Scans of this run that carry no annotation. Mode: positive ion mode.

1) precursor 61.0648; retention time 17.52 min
mass/charge|Rel. Int.
61.040|26
61.065|100
61.087|1

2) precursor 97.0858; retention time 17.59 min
mass/charge|Rel. Int.
51.914|26
55.018|44
55.054|81
69.034|32
69.045|100
69.070|87
79.054|81
81.033|25

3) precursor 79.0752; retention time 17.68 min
mass/charge|Rel. Int.
61.011|34
62.019|7
62.990|4
63.998|100

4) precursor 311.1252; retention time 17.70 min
mass/charge|Rel. Int.
57.070|9
142.938|51
153.054|2
181.049|4
209.117|88
237.112|100
255.122|11
293.174|2
311.125|25

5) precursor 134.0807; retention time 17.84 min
mass/charge|Rel. Int.
56.050|10
57.034|14
74.044|3
79.054|6
86.060|18
104.070|12
106.065|4
111.028|3
116.070|25
117.971|3
134.081|100

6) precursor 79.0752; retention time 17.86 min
mass/charge|Rel. Int.
61.011|35
62.018|8
62.990|3
63.998|100

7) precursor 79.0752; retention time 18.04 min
mass/charge|Rel. Int.
61.011|34
62.018|8
62.990|4
63.998|100

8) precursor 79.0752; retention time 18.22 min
mass/charge|Rel. Int.
61.011|33
62.018|9
62.990|3
63.998|100

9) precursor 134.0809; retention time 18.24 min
mass/charge|Rel. Int.
56.050|7
57.034|14
72.081|4
79.894|3
85.106|3
86.060|22
104.070|17
106.073|4
116.070|25
118.949|3
120.064|4
134.081|100

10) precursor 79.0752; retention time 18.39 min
mass/charge|Rel. Int.
61.011|36
62.018|7
62.990|3
63.998|100

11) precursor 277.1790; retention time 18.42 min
mass/charge|Rel. Int.
57.070|67
59.049|9
81.070|4
85.028|3
121.064|3
121.101|4
123.080|3
133.101|4
135.080|4
147.080|3
147.116|4
157.101|4
161.059|11
161.096|50
163.075|30
165.055|18
171.138|5
175.111|20
177.127|4
179.106|10
189.127|3
193.122|3
199.147|3
203.106|44
213.164|4
217.122|4
217.158|5
219.137|29
221.117|57
231.174|6
235.169|4
245.151|5
259.131|4
259.168|16
259.205|6
277.178|100

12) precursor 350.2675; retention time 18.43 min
mass/charge|Rel. Int.
73.979|4
74.096|100
133.104|11
171.119|42
208.896|16

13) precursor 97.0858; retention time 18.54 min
mass/charge|Rel. Int.
55.018|43
55.054|68
56.050|33
67.054|53
69.045|85
69.070|77
78.883|27
79.054|100
79.898|27

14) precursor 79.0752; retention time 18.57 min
mass/charge|Rel. Int.
61.011|36
62.018|8
62.990|4
63.998|100

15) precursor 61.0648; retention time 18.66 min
mass/charge|Rel. Int.
61.040|20
61.065|100
61.087|1

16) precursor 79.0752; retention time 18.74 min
mass/charge|Rel. Int.
61.011|36
62.019|8
62.990|3
63.998|100

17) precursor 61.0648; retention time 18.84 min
mass/charge|Rel. Int.
61.040|19
61.065|100
61.087|1

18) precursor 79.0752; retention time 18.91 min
mass/charge|Rel. Int.
61.011|35
62.018|8
62.990|4
63.998|100

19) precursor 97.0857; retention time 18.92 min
mass/charge|Rel. Int.
55.054|89
67.054|44
69.033|34
69.045|100
79.054|88

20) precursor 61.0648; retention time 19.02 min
mass/charge|Rel. Int.
61.040|17
61.065|100
61.087|1

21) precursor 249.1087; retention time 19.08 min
mass/charge|Rel. Int.
118.077|4
133.101|2
150.067|7
161.096|100
176.119|9
231.174|3
249.109|34

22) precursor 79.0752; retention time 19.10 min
mass/charge|Rel. Int.
61.011|33
62.019|8
62.990|3
63.998|100

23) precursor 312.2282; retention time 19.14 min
mass/charge|Rel. Int.
98.984|14
142.938|100
143.938|7
155.046|5
160.949|3
210.986|3
211.057|2
211.108|3

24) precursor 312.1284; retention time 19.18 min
mass/charge|Rel. Int.
98.984|10
142.938|100
143.938|8
155.047|4
160.948|2
210.099|2
210.110|4
211.109|2
312.129|45

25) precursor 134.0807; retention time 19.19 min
mass/charge|Rel. Int.
56.050|11
57.034|6
74.049|4
86.060|18
97.020|4
104.070|10
106.073|4
116.070|26
121.972|5
134.081|100

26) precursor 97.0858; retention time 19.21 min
mass/charge|Rel. Int.
55.018|25
55.054|100
56.050|48
67.054|77
69.045|62
69.070|40
71.020|25
71.023|25
79.054|70

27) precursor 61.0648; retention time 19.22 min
mass/charge|Rel. Int.
61.040|18
61.065|100
61.087|1

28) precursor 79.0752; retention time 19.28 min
mass/charge|Rel. Int.
61.011|36
62.019|8
62.990|3
63.998|100

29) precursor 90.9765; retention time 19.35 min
mass/charge|Rel. Int.
65.039|100
67.976|16
73.084|53
79.917|19

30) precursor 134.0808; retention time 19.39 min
mass/charge|Rel. Int.
56.050|10
57.034|12
70.900|5
85.066|4
86.060|20
104.070|13
106.073|4
116.070|27
121.973|4
131.082|3
134.081|100

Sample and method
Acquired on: Q Exactive HF
Study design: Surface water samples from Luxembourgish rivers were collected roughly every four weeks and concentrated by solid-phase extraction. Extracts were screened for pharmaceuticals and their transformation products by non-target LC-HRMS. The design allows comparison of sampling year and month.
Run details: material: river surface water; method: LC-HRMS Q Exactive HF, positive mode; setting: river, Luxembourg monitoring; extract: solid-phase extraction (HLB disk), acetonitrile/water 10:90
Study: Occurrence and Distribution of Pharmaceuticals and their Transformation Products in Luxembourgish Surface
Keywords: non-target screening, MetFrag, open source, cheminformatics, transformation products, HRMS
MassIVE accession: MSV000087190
